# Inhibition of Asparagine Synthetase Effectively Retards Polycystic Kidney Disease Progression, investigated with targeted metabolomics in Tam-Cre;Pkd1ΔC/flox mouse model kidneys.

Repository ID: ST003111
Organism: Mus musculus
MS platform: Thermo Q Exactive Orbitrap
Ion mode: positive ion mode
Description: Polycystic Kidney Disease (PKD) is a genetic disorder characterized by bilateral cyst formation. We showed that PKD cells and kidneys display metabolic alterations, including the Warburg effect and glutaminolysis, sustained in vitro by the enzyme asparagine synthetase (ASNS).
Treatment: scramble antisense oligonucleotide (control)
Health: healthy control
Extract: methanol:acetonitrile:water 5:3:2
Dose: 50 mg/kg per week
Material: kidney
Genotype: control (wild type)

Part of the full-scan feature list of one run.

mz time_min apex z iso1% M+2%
117.066 2.20 1.3e5 - - -
141.085 2.20 1.1e5 - - -
90.008 2.20 9.2e4 - - -
99.014 2.20 1.5e5 - - -
120.056 2.20 7.1e4 - - -
174.090 2.20 6.9e4 - - -
284.168 2.21 5.3e5 1 13 -
412.342 2.21 1.1e5 - - -
212.201 2.21 2.3e5 - - -
256.227 2.21 9.4e4 - - -
410.348 2.21 8.6e4 - - -
637.468 2.22 1.2e5 - - -
90.008 2.22 1.1e5 - - -
588.432 2.22 7.9e4 - - -
371.327 2.22 1.4e6 1 27 -
450.358 2.22 1.1e6 1 36 7
298.347 2.22 4.7e5 1 28 -
191.143 2.22 1.9e5 - - -
318.316 2.22 1.9e5 - - -
544.406 2.22 1.4e5 - - -
431.755 2.22 1.1e5 - - -
268.263 2.22 8.4e4 - - -
540.411 2.22 6.8e4 - - -
182.985 2.23 1.0e6 1 6 -
111.522 2.23 1.3e5 - - -
500.380 2.23 1.3e5 - - -
615.455 2.23 1.2e5 2 90 -
408.332 2.23 1.1e5 - - -
806.531 2.23 8.9e4 - - -
496.384 2.23 7.8e4 - - -
99.014 2.23 1.8e5 - - -
456.353 2.23 1.4e5 - - -
286.310 2.23 1.4e5 - - -
412.327 2.23 1.2e5 - - -
212.616 2.24 8.2e4 - - -
299.110 2.24 7.5e4 - - -
219.095 2.24 5.8e5 - - -
108.056 2.24 6.7e4 - - -
368.301 2.25 1.2e5 - - -
307.248 2.25 7.1e4 - - -
281.295 2.25 1.5e5 - - -
111.522 2.25 1.4e5 - - -
674.505 2.25 1.2e5 - - -
90.008 2.25 1.1e5 - - -
263.222 2.25 9.0e4 - - -
290.610 2.25 2.7e5 2 25 -
299.258 2.25 2.6e5 - - -
548.275 2.25 1.4e5 - - -
281.247 2.25 1.4e5 - - -
512.416 2.25 7.2e4 - - -
322.184 2.26 4.1e5 1 22 -
193.122 2.26 3.7e5 - - -
744.555 2.26 3.2e5 - - -
390.337 2.26 1.3e5 - - -
167.070 2.26 1.2e6 1 11 -
274.184 2.26 7.6e5 1 15 -
444.368 2.26 6.9e5 1 35 -
209.154 2.26 9.7e4 - - -
431.756 2.26 9.2e4 - - -
71.060 2.26 8.7e4 - - -
199.169 2.26 8.3e4 - - -
556.442 2.26 6.8e4 - - -
182.009 2.27 7.0e5 - - -
242.284 2.27 2.3e5 - - -
631.393 2.27 2.0e5 - - -
412.242 2.27 9.4e4 - - -
340.321 2.27 8.1e4 - - -
100.086 2.27 7.9e4 - - -
176.093 2.27 6.9e4 - - -
718.538 2.27 6.6e4 - - -
244.227 2.27 8.4e5 1 17 -
206.096 2.27 3.7e5 - - -
609.379 2.27 3.4e5 2 61 -
593.442 2.27 1.4e5 2 84 -
696.467 2.27 1.1e5 3 100 -
515.868 2.27 8.6e4 - - -
595.920 2.27 8.3e4 - - -
468.390 2.27 7.7e4 - - -
666.434 2.27 7.4e4 - - -
174.128 2.28 2.6e5 - - -
493.353 2.28 2.4e5 - - -
589.844 2.28 1.3e5 - - -
711.143 2.28 7.8e4 3 96 -
734.527 2.28 7.2e4 - - -
140.082 2.28 1.8e6 - - -
587.366 2.28 3.8e5 2 64 -
117.066 2.28 1.5e5 - - -
142.098 2.28 1.1e5 - - -
152.118 2.28 9.4e4 - - -
565.353 2.29 4.6e5 2 63 -
151.098 2.29 2.8e5 - - -
471.340 2.29 2.8e5 - - -
338.290 2.29 2.3e5 - - -
625.432 2.29 1.6e5 - - -
567.831 2.29 1.4e5 2 56 -
321.264 2.29 1.3e5 - - -
682.126 2.29 1.1e5 3 89 -
667.116 2.29 9.3e4 3 117 -
690.500 2.29 8.6e4 - - -
119.082 2.29 7.4e4 - - -
194.140 2.29 7.0e4 - - -
543.340 2.29 5.6e5 2 65 -
476.373 2.29 1.9e5 1 36 -
646.474 2.29 1.9e5 - - -
545.818 2.29 1.8e5 2 68 -
524.343 2.29 1.6e5 - - -
652.441 2.29 1.3e5 3 66 -
637.766 2.29 1.2e5 3 96 -
473.818 2.29 1.0e5 - - -
315.195 2.29 9.2e4 - - -
639.752 2.29 7.4e4 - - -
89.507 2.29 1.9e6 - - -
111.020 2.29 1.5e6 - - -
521.327 2.29 4.8e5 2 61 -
523.805 2.29 2.0e5 - - -
603.419 2.29 1.9e5 - - -
602.448 2.29 1.9e5 - - -
502.330 2.29 1.7e5 - - -
104.107 2.29 1.5e5 - - -
255.232 2.29 1.1e5 - - -
114.066 2.29 6.8e4 - - -
499.314 2.30 2.4e5 2 55 -
539.366 2.30 2.4e5 2 67 -
501.792 2.30 1.3e5 - - -
482.794 2.30 8.3e4 - - -
581.406 2.30 2.5e5 2 57 -
558.421 2.30 2.4e5 1 23 -
480.317 2.30 1.8e5 - - -
458.303 2.30 1.8e5 - - -
623.090 2.30 1.4e5 3 62 -
898.574 2.30 1.0e5 - - -
736.448 2.30 8.5e4 - - -
624.742 2.30 7.2e4 - - -
402.358 2.31 4.9e5 1 22 -
517.353 2.31 4.7e5 2 60 -
559.393 2.31 3.8e5 2 47 -
514.395 2.31 2.7e5 1 33 -
519.831 2.31 1.8e5 - - -
936.569 2.31 1.2e5 - - -
692.422 2.31 1.2e5 - - -
604.370 2.31 1.1e5 - - -
608.414 2.31 1.0e5 3 81 -
90.008 2.31 9.6e4 - - -
792.570 2.31 9.2e4 - - -
560.343 2.31 8.7e4 - - -
460.781 2.31 7.6e4 - - -
609.325 2.31 7.3e4 - - -
495.340 2.31 1.0e6 2 58 -
537.380 2.31 4.4e5 2 56 -
497.818 2.31 3.0e5 2 65 -
432.199 2.31 2.9e5 - - -
854.547 2.31 2.3e5 1 39 -
748.542 2.31 1.9e5 - - -
408.293 2.31 1.7e5 - - -
648.396 2.31 1.4e5 - - -
892.542 2.31 1.4e5 - - -
539.857 2.31 1.3e5 - - -
607.407 2.31 8.2e4 - - -
330.316 2.31 7.9e4 - - -
565.298 2.31 6.7e4 - - -
473.327 2.32 1.8e6 2 49 -
74.096 2.32 1.2e6 - - -
766.495 2.32 7.2e5 1 40 12
475.805 2.32 6.1e5 2 54 -
515.366 2.32 5.4e5 2 68 -
810.521 2.32 3.8e5 1 52 -
470.369 2.32 3.6e5 - - -
704.516 2.32 2.9e5 1 29 -
848.516 2.32 2.3e5 1 49 -
517.844 2.32 1.8e5 - - -
571.429 2.32 1.7e5 2 71 -
928.621 2.32 1.7e5 - - -
466.329 2.32 1.6e5 - - -
271.227 2.32 1.2e5 - - -
815.477 2.32 1.1e5 - - -
618.666 2.32 1.1e5 - - -
579.398 2.32 1.0e5 - - -
593.739 2.32 9.7e4 3 95 -
607.659 2.32 8.7e4 - - -
502.293 2.32 1.8e6 1 23 5
722.469 2.32 1.1e6 1 42 10
727.424 2.32 2.7e5 1 40 -
804.490 2.32 2.0e5 1 57 -
771.450 2.32 2.0e5 - - -
366.337 2.32 1.7e5 - - -
278.610 2.32 1.2e5 - - -
596.402 2.32 1.0e5 - - -
585.395 2.32 9.6e4 2 70 -
470.384 2.32 9.4e4 - - -
178.109 2.32 8.4e4 - - -
431.298 2.32 7.8e4 - - -
169.145 2.32 7.8e4 - - -
563.381 2.32 6.6e4 - - -
678.442 2.33 1.4e6 1 39 12
451.314 2.33 6.5e5 2 39 -
493.353 2.33 6.4e5 2 56 -
884.594 2.33 6.0e5 1 53 -
453.792 2.33 5.8e5 2 47 -
268.300 2.33 2.6e5 - - -
209.154 2.33 2.6e5 - - -
495.831 2.33 2.1e5 - - -
382.316 2.33 2.1e5 - - -
548.275 2.33 1.5e5 - - -
387.272 2.33 1.3e5 - - -
524.275 2.33 1.0e5 - - -
574.639 2.33 8.9e4 - - -
745.165 2.33 8.1e4 - - -
75.383 2.33 6.8e4 - - -
634.416 2.33 2.0e6 1 33 8
840.568 2.33 1.4e6 1 46 15
639.372 2.33 5.3e5 1 36 -
683.398 2.33 3.7e5 1 47 -
845.523 2.33 3.4e5 1 47 -
616.463 2.33 3.1e5 - - -
760.463 2.33 1.9e5 1 42 -
290.610 2.33 1.8e5 - - -
431.778 2.33 1.1e5 - - -
70.491 2.33 9.9e4 - - -
456.269 2.33 8.9e4 - - -
194.140 2.33 8.6e4 - - -
564.388 2.33 7.3e4 - - -
458.311 2.34 1.9e6 1 27 -
463.267 2.34 1.8e6 1 22 -
414.285 2.34 9.2e5 1 29 -
419.241 2.34 6.8e5 1 24 -
471.340 2.34 6.1e5 2 62 -
370.259 2.34 3.3e5 - - -
96.068 2.34 2.6e5 - - -
473.818 2.34 2.3e5 2 71 -
716.437 2.34 2.0e5 - - -
375.214 2.34 1.6e5 - - -
549.416 2.34 1.6e5 - - -
65.599 2.34 1.4e5 - - -
343.245 2.34 1.3e5 - - -
611.319 2.34 1.3e5 - - -
530.369 2.34 1.0e5 - - -
730.490 2.34 8.4e4 3 169 -
564.621 2.34 8.1e4 - - -
110.071 2.34 1.4e6 1 7 -
507.293 2.34 1.3e6 1 30 -
551.319 2.34 9.6e5 1 29 6
126.103 2.34 8.8e5 - - -
449.327 2.34 7.6e5 2 47 -
595.345 2.34 7.4e5 1 31 -
801.497 2.34 6.1e5 1 44 -
267.172 2.34 4.3e5 - - -
572.437 2.34 3.0e5 - - -
528.411 2.34 2.7e5 - - -
84.064 2.34 2.5e5 - - -
451.805 2.34 2.4e5 2 42 -
672.411 2.34 2.0e5 - - -
125.071 2.34 1.9e5 - - -
277.237 2.34 1.5e5 - - -
294.264 2.34 1.2e5 - - -
567.293 2.34 1.1e5 - - -
79.029 2.34 1.1e5 - - -
715.814 2.34 1.1e5 3 112 -
523.267 2.34 9.5e4 - - -
479.241 2.34 9.1e4 - - -
486.343 2.34 8.2e4 - - -
269.303 2.34 7.9e4 - - -
585.646 2.34 7.5e4 - - -
551.894 2.34 7.4e4 - - -
87.092 2.34 1.4e6 - - -
757.471 2.34 1.1e6 1 35 9
97.076 2.34 9.8e5 - - -
111.092 2.34 8.4e5 - - -
112.087 2.34 5.8e5 - - -
235.169 2.34 3.7e5 - - -
83.613 2.34 3.2e5 - - -
773.445 2.34 2.6e5 - - -
836.592 2.34 1.5e5 - - -
686.464 2.34 1.4e5 - - -
628.385 2.34 1.4e5 - - -
745.499 2.34 1.2e5 - - -
67.042 2.34 8.6e4 - - -
170.092 2.34 7.0e4 - - -
427.314 2.35 3.5e5 2 40 -
429.791 2.35 2.1e5 - - -
554.288 2.35 1.6e5 - - -
91.054 2.35 1.3e5 - - -
90.008 2.35 1.0e5 - - -
485.388 2.35 1.0e5 - - -
713.445 2.35 1.6e6 1 40 9
78.722 2.35 5.9e5 - - -
729.419 2.35 3.6e5 1 44 -
792.569 2.35 2.5e5 - - -
200.201 2.35 1.7e5 - - -
417.345 2.35 1.7e5 - - -
204.138 2.35 1.1e5 - - -
691.462 2.35 1.0e5 - - -
108.056 2.35 8.9e4 - - -
73.830 2.36 1.0e6 - - -
440.358 2.36 9.3e5 1 26 -
179.093 2.36 5.9e5 1 9 -
685.393 2.36 5.3e5 1 43 -
153.113 2.36 4.2e5 - - -
73.941 2.36 3.8e5 - - -
445.314 2.36 3.0e5 1 30 -
161.082 2.36 2.5e5 - - -
198.185 2.36 2.3e5 - - -
692.495 2.36 2.0e5 - - -
647.436 2.36 1.7e5 - - -
701.139 2.36 1.5e5 3 94 -
74.380 2.36 1.4e5 - - -
200.093 2.36 1.3e5 - - -
150.103 2.36 9.4e4 - - -
68.938 2.36 1.4e6 - - -
144.982 2.36 8.8e5 - - -
162.104 2.36 5.8e5 - - -
379.305 2.36 4.2e5 - - -
748.542 2.36 3.1e5 1 36 -
69.488 2.36 1.8e5 - - -
445.120 2.36 1.4e5 - - -
365.136 2.36 1.2e5 - - -
422.347 2.36 9.2e4 - - -
673.440 2.36 8.1e4 - - -
467.102 2.36 6.9e4 - - -
401.287 2.37 2.3e6 1 23 -
641.367 2.37 7.7e5 1 29 -
380.337 2.37 6.5e5 1 16 -
69.049 2.37 5.2e5 - - -
603.410 2.37 2.9e5 - - -
378.321 2.37 2.9e5 - - -
648.468 2.37 2.6e5 - - -
424.363 2.37 2.2e5 - - -
657.113 2.37 1.4e5 3 170 -
152.082 2.37 1.3e5 - - -
197.103 2.37 9.9e4 - - -
688.115 2.37 9.6e4 - - -
165.077 2.37 8.7e4 - - -
313.235 2.37 2.1e6 1 14 -
291.253 2.37 2.1e6 1 20 -
597.340 2.37 1.0e6 1 33 -
128.118 2.37 1.0e6 - - -
122.071 2.37 5.5e5 - - -
704.516 2.37 5.3e5 1 33 -
559.384 2.37 5.0e5 - - -
604.442 2.37 4.8e5 1 25 -
131.082 2.37 2.7e5 - - -
72.081 2.37 2.3e5 - - -
113.107 2.37 2.2e5 - - -
334.295 2.37 2.1e5 - - -
167.093 2.37 1.9e5 - - -
72.044 2.37 1.9e5 - - -
336.311 2.37 1.8e5 - - -
373.235 2.37 1.4e5 - - -
163.991 2.37 1.3e5 - - -
671.788 2.37 1.3e5 3 161 -
602.427 2.37 1.2e5 - - -
643.106 2.37 1.1e5 - - -
118.050 2.37 8.4e4 - - -
116.071 2.37 7.9e4 - - -
352.793 2.37 7.7e4 - - -
660.490 2.38 5.9e5 1 34 -
560.416 2.38 5.8e5 1 33 -
324.199 2.38 2.4e5 - - -
527.403 2.38 1.7e5 2 72 -
686.798 2.38 1.4e5 3 96 -
133.097 2.38 1.4e5 - - -
269.209 2.38 1.4e5 - - -
658.765 2.38 1.2e5 3 94 -
654.453 2.38 1.2e5 - - -
68.049 2.38 1.1e5 - - -
329.209 2.38 1.1e5 - - -
793.558 2.38 9.6e4 - - -
300.290 2.38 8.9e4 - - -
433.265 2.38 7.4e4 - - -
553.314 2.38 8.9e5 1 35 -
515.358 2.38 5.7e5 1 36 -
558.400 2.38 1.8e5 - - -
644.089 2.38 9.7e4 3 120 -
111.020 2.38 1.3e6 - - -
516.390 2.38 1.1e6 1 36 -
509.288 2.38 9.3e5 1 26 -
616.463 2.38 8.3e5 1 37 -
471.332 2.38 7.7e5 1 30 -
514.374 2.38 3.0e5 - - -
632.440 2.38 1.9e5 2 52 -
122.090 2.38 1.4e5 - - -
247.227 2.38 1.3e5 - - -
221.154 2.38 1.2e5 - - -
200.201 2.38 1.2e5 - - -
615.073 2.38 8.8e4 - - -
472.363 2.39 1.5e6 1 27 -
427.305 2.39 1.2e6 1 26 -
421.234 2.39 8.4e5 1 24 -
465.261 2.39 7.1e5 1 27 -
470.348 2.39 5.7e5 1 37 -
610.427 2.39 2.6e5 2 65 -
642.437 2.39 2.4e5 3 67 -
627.762 2.39 1.9e5 3 116 -
183.988 2.39 7.3e4 - - -
383.279 2.39 2.1e6 1 25 -
428.337 2.39 1.1e6 1 23 -
572.437 2.39 8.3e5 1 29 -
426.321 2.39 7.6e5 1 22 -
588.414 2.39 4.3e5 2 45 -
271.154 2.39 2.1e5 - - -
577.393 2.39 1.6e5 - - -
